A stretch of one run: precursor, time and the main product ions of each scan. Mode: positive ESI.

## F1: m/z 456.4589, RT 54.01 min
> 57.0709=61
> 71.0864=16
> 79.0217=36
> 93.0371=19
> 95.0167=47
> 117.0733=19
> 135.0837=19
> 177.1305=42
> 299.2757=18
> 456.4572=100

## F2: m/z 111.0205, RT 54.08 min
> 78.9950=6
> 78.9995=3
> 87.0047=3
> 88.0049=46
> 97.0101=100
> 103.9783=2
> 106.0152=19
> 111.0209=5

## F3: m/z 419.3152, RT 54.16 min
> 57.0709=44
> 71.0864=67
> 85.1018=41
> 124.8414=6
> 149.0235=100
> 406.0942=6

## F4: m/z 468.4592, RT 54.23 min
> 57.0709=10
> 58.0661=100
> 71.0865=8
> 85.1020=8
> 92.0113=19
> 95.0164=20
> 317.2867=12
> 373.3500=12
> 400.3965=19
> 468.4586=17

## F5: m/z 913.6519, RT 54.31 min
> 92.0135=7
> 329.1711=13
> 467.3128=100
> 469.3290=85
> 616.3398=8
> 677.9503=8
> 841.7043=8

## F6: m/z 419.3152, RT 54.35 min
> 57.0709=45
> 71.0863=73
> 85.0974=8
> 85.1017=40
> 149.0234=100
> 170.8150=8
> 304.0069=7

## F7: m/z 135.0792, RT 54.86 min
> 56.0379=2
> 67.0426=2
> 69.0218=3
> 83.0247=3
> 84.0325=10
> 93.0453=96
> 94.0531=96
> 95.0609=4
> 108.0686=4
> 135.0792=100

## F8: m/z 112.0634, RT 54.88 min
> 55.0189=4
> 70.0297=3
> 70.0535=100
> 71.0375=32
> 75.0322=1
> 83.0613=4
> 84.0692=2
> 86.0243=2
> 97.0400=2
> 112.0636=53

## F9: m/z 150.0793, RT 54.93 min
> 67.0300=100
> 68.0274=15
> 68.0333=63
> 85.0403=2
> 86.0434=1
> 108.0550=1
> 109.0709=1
> 150.0830=3

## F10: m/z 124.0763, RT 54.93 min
> 54.0348=1
> 81.0456=3
> 82.0533=53
> 83.0248=1
> 83.0505=14
> 83.0566=100

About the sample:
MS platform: Q Exactive
Run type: blank
Method: iterative inclusion list acquisition
Study: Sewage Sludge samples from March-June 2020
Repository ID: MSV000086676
